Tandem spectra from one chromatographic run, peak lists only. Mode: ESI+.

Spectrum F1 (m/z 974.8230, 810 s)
158.9627: 4
430.9125: 100
431.9182: 17
432.9179: 7
566.8757: 12
702.8775: 8

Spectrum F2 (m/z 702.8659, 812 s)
158.9620: 11
294.9389: 12
430.9132: 100
431.9213: 5

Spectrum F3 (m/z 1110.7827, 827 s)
158.9649: 9
294.9309: 5
430.9118: 100
431.9258: 8
566.8879: 33
702.8660: 29
838.8372: 45
839.8301: 5
974.8226: 4

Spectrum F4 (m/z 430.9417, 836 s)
158.9610: 100
294.9389: 10
336.9380: 4
391.2798: 5
429.3162: 14

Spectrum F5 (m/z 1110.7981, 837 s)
158.9661: 9
294.9360: 6
430.9120: 100
431.9132: 6
566.8869: 41
702.8624: 27
838.8371: 56
839.8386: 7
974.8207: 5

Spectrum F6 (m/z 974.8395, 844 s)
430.9128: 100
431.9176: 29
432.9177: 11
566.8842: 5
702.8739: 6
703.8861: 4

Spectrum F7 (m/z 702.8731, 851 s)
158.9619: 12
294.9389: 10
430.9120: 100
431.9171: 11

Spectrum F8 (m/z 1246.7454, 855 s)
158.9648: 7
294.9402: 4
430.9149: 100
431.9225: 6
702.8613: 30
838.8385: 21
974.8128: 39
975.8083: 5
1110.7811: 6
1246.7563: 4

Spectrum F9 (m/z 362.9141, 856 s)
105.0261: 60
158.9605: 93
275.1100: 100
361.2457: 77

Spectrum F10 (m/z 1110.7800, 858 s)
158.9615: 11
430.9132: 100
431.9121: 8
566.8860: 28
702.8659: 22
838.8427: 46
839.8275: 7
974.8151: 6

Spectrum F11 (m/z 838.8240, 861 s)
158.9655: 31
430.9130: 100
431.9163: 22
432.9135: 6

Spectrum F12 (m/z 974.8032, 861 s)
430.9126: 100
431.9197: 30
432.9106: 8
566.8866: 11
702.8623: 9

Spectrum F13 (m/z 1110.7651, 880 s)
158.9607: 12
430.9154: 100
431.9180: 10
566.8893: 34
702.8605: 28
838.8326: 48
839.8383: 8
974.8102: 6

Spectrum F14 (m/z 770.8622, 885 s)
362.9268: 100
363.9340: 11
430.9117: 26

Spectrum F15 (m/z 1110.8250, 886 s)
158.9622: 14
430.9132: 100
431.9126: 9
566.8846: 38
702.8640: 29
838.8363: 57
839.8446: 6
974.8128: 6

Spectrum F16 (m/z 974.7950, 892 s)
430.9130: 100
431.9146: 17
432.9142: 11
566.8868: 9
702.8621: 10
703.8870: 4

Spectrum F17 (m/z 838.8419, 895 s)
430.9121: 100
431.9250: 32
432.9210: 11

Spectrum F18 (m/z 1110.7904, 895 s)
158.9649: 15
294.9363: 5
430.9128: 100
431.9176: 6
566.8939: 21
702.8669: 22
838.8381: 42
839.8426: 7
974.7994: 5

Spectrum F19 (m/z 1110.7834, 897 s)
158.9647: 20
294.9395: 5
430.9134: 100
431.9170: 6
566.8876: 30
702.8633: 29
838.8398: 59
839.8466: 6
974.8047: 7

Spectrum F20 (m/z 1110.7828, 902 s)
158.9613: 19
294.9380: 25
362.9260: 13
430.9117: 100
431.9287: 5
566.8879: 39
567.8942: 5
634.8751: 6
702.8612: 34
703.8703: 5
838.8339: 48
839.8355: 6
906.8260: 4
974.8100: 8

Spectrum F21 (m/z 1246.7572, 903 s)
158.9684: 17
263.1637: 4
294.9341: 9
362.9292: 7
430.9107: 100
431.9600: 5
459.2282: 5
525.9523: 7
527.9384: 5
566.9042: 4
696.8257: 4
702.8685: 25
703.8850: 13
770.8571: 5
838.8454: 20
974.8199: 27
975.8427: 15
976.8149: 7

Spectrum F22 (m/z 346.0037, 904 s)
97.0688: 12
99.0885: 12
111.0394: 6
111.0945: 11
112.1014: 56
116.9776: 13
129.9936: 8
133.9804: 10
141.9823: 6
258.0234: 31
259.0365: 8
284.0070: 7
300.0394: 12
302.0198: 100
303.0349: 27
304.0193: 9
315.9056: 7
318.0363: 8

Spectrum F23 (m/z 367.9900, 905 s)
264.9881: 69
265.9857: 22
280.0131: 34
281.9956: 22
282.9922: 4
323.9994: 100
325.0044: 8
356.0483: 4

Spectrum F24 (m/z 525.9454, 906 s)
98.9808: 6
104.1003: 14
125.0132: 7
273.9538: 5
291.9688: 4
345.9833: 54
346.9764: 7
389.9716: 100
390.9671: 16
409.9331: 4
481.9373: 5
506.3587: 11
524.3678: 72
525.9457: 10

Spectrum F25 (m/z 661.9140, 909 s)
132.0039: 9
278.9980: 18
289.9721: 7
291.9773: 8
301.9924: 6
317.9955: 6
345.9761: 13
389.9717: 93
390.9737: 11
402.8880: 9
481.9528: 8
482.9530: 9
523.9253: 15
525.9477: 100
526.9348: 13
527.9495: 7
529.0473: 6
606.4797: 6

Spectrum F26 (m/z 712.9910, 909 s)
107.0486: 14
264.9904: 12
324.0116: 17
347.9801: 13
354.9254: 18
389.9760: 41
595.0007: 29
606.9860: 30
613.0177: 12
625.0203: 32
627.8917: 36
667.0334: 14
668.0038: 14
668.9972: 100
670.0042: 30
671.8732: 43
672.8750: 12
712.9864: 48

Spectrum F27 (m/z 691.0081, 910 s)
104.1027: 22
265.1660: 27
333.9341: 19
346.0104: 51
347.0186: 18
357.8887: 18
382.1519: 21
416.8224: 17
473.8610: 18
483.9908: 18
580.3382: 18
589.9493: 19
601.0320: 17
603.0415: 73
604.0197: 22
623.8268: 17
647.0281: 100
671.8979: 21

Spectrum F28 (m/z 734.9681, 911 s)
279.0049: 14
291.9700: 14
345.9803: 12
388.9730: 12
446.8995: 14
465.0179: 12
603.0003: 16
620.9885: 23
646.9969: 49
647.9962: 20
666.9945: 13
671.0372: 15
689.9830: 12
690.9660: 100
691.9776: 19
693.9802: 13
732.9841: 22
734.9713: 89

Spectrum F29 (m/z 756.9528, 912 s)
319.0050: 25
344.9673: 15
366.9729: 14
386.9828: 15
389.9740: 30
412.9667: 32
414.0543: 14
502.9050: 14
509.9302: 21
541.9372: 13
581.7941: 17
632.7592: 13
668.9727: 32
669.9727: 35
710.7540: 15
712.9792: 58
713.9893: 19
756.9614: 100

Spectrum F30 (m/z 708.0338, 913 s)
102.0586: 15
112.0768: 13
132.0673: 13
302.0094: 20
303.0291: 12
346.0025: 26
346.9973: 20
389.9583: 12
603.0327: 20
639.8907: 15
645.0146: 21
647.0269: 100
648.0236: 41
649.0100: 14
666.9977: 12
669.0158: 13
691.0096: 95
692.0125: 42

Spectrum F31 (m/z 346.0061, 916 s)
95.0557: 7
97.0719: 21
98.0805: 7
99.0866: 12
111.0910: 15
112.0982: 80
113.0988: 5
116.9913: 5
131.9683: 6
133.9819: 4
171.0239: 4
258.0262: 27
302.0205: 100
303.0273: 11
346.0057: 10

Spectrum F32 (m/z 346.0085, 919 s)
97.0719: 20
98.0768: 6
99.0844: 5
111.0926: 8
112.0976: 62
113.1097: 5
115.9756: 5
117.9613: 5
230.0286: 4
258.0298: 25
284.9536: 5
300.0222: 4
302.0166: 100
303.0203: 27
346.0052: 16

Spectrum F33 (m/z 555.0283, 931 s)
112.0313: 10
124.0222: 13
125.0035: 40
126.0112: 35
276.0291: 9
277.0409: 33
279.0205: 10
293.0378: 23
296.0575: 9
309.0671: 8
324.0571: 100
325.0612: 19
326.0465: 17
352.0517: 18
368.0476: 22
396.0411: 45
425.9444: 14
509.9155: 8

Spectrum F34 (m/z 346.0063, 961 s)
91.0524: 8
94.0794: 7
97.0691: 58
99.0835: 13
101.9605: 10
111.0974: 21
112.0973: 80
113.1265: 7
117.9727: 12
158.0141: 7
162.0229: 7
258.0250: 40
259.0480: 8
261.0178: 8
275.0676: 7
299.0472: 9
302.0197: 100
303.0192: 10

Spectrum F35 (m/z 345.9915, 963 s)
90.9403: 8
94.0321: 10
97.0722: 40
111.0821: 12
112.0967: 93
113.9758: 8
115.9756: 10
127.9692: 8
133.0321: 10
144.9760: 9
148.9789: 8
168.0845: 9
172.0311: 9
258.0172: 9
283.9672: 8
300.0226: 9
302.0195: 100
303.0073: 8

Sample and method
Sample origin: Homo sapiens
Instrument: micrOTOF-Q II
Study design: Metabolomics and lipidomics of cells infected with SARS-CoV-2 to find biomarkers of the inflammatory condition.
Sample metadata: method: HPLC-MS, micrOTOF-Q II
Data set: Study on the metabolomics and lipidomics approach of cells infected by SARS-CoV-2 virus (Brazil)
